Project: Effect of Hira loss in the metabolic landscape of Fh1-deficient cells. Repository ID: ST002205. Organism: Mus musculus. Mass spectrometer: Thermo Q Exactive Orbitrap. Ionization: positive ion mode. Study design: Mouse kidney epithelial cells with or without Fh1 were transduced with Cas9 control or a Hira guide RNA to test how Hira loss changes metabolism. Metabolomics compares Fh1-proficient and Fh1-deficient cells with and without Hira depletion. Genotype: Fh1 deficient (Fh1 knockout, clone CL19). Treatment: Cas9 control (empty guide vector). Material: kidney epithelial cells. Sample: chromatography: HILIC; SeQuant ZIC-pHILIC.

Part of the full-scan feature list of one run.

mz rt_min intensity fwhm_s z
425.177 20.60 3.1e5 26 -
236.112 20.60 3.0e5 117 -
139.015 20.60 2.1e5 24 -
305.251 20.62 1.3e6 247 -
388.253 20.62 3.2e5 127 -
81.017 20.62 2.7e5 73 -
130.050 20.62 1.9e5 12 -
339.620 20.64 5.6e5 42 -
197.017 20.64 2.0e5 13 -
212.078 20.66 5.2e5 26 -
550.708 20.66 2.2e5 9 -
511.733 20.66 1.9e5 11 -
212.059 20.68 2.3e5 12 -
129.138 20.70 9.2e5 47 -
212.112 20.70 5.2e5 54 -
168.069 20.70 4.8e5 33 -
243.137 20.70 3.8e5 39 -
406.222 20.70 2.6e5 33 -
236.073 20.72 1.1e6 78 -
146.081 20.72 3.2e5 166 -
115.075 20.72 2.5e5 15 -
102.128 20.74 2.0e6 32 -
74.097 20.74 1.8e6 83 -
235.080 20.74 1.7e6 78 1
113.071 20.74 1.2e6 59 -
118.086 20.74 1.1e6 59 -
126.055 20.74 8.9e5 63 -
88.112 20.74 8.9e5 38 -
86.060 20.74 8.9e5 44 -
144.065 20.74 6.0e5 111 -
135.101 20.74 5.9e5 61 -
111.055 20.74 5.8e5 90 -
89.071 20.74 5.7e5 13 -
98.983 20.74 5.4e5 6 -
92.071 20.74 5.3e5 24 -
174.992 20.74 4.6e5 68 -
102.091 20.74 4.2e5 17 -
198.124 20.74 3.9e5 87 -
109.076 20.74 3.9e5 60 -
348.028 20.74 3.2e5 85 -
91.054 20.74 3.2e5 13 -
147.076 20.74 2.9e5 27 -
156.077 20.74 2.9e5 29 -
300.645 20.74 2.9e5 24 -
166.086 20.74 2.9e5 5 -
180.159 20.74 2.8e5 168 -
158.165 20.74 2.7e5 5 -
97.040 20.74 2.6e5 7 -
107.070 20.74 2.3e5 12 -
254.994 20.74 2.2e5 46 -
124.039 20.74 2.2e5 31 -
240.142 20.74 2.1e5 8 -
170.117 20.74 2.0e5 18 -
97.076 20.74 2.0e5 5 -
344.034 20.75 9.2e5 295 -
74.060 20.75 8.6e5 59 -
72.081 20.75 2.8e5 32 -
117.091 20.75 2.5e5 27 -
100.039 20.75 2.4e5 12 -
229.154 20.75 2.0e5 37 -
212.176 20.77 2.0e5 40 -
215.094 20.79 1.2e6 59 -
98.983 20.79 7.2e5 34 -
406.189 20.79 4.7e5 28 -
252.048 20.79 3.7e5 92 -
284.196 20.79 2.4e5 9 -
103.131 20.79 2.0e5 20 -
86.096 20.79 1.9e5 13 -
195.088 20.81 6.6e5 64 -
136.062 20.81 3.2e5 127 -
285.182 20.81 2.4e5 25 -
831.109 20.81 2.4e5 18 -
129.102 20.81 2.1e5 11 -
202.108 20.81 2.0e5 39 -
212.103 20.83 2.1e6 51 -
114.091 20.83 2.0e6 214 -
213.094 20.83 1.6e6 70 -
111.117 20.83 1.5e6 47 1
123.055 20.83 9.9e5 113 -
212.081 20.83 9.2e5 29 -
353.206 20.83 5.7e5 99 -
101.060 20.83 5.0e5 35 -
196.080 20.83 4.6e5 52 -
99.055 20.83 4.3e5 11 -
370.233 20.83 3.9e5 47 -
141.066 20.83 3.9e5 39 -
102.055 20.83 3.5e5 13 -
122.081 20.83 3.4e5 66 -
357.252 20.83 3.1e5 20 -
142.097 20.83 2.6e5 9 -
110.060 20.83 2.6e5 31 -
180.086 20.83 2.5e5 14 -
122.096 20.83 2.4e5 11 -
294.133 20.83 2.4e5 19 -
142.050 20.83 2.4e5 27 -
445.666 20.83 2.3e5 17 -
89.107 20.83 2.2e5 11 -
213.148 20.87 2.6e5 24 -
212.060 20.87 2.4e5 7 -
328.011 20.89 2.1e6 385 -
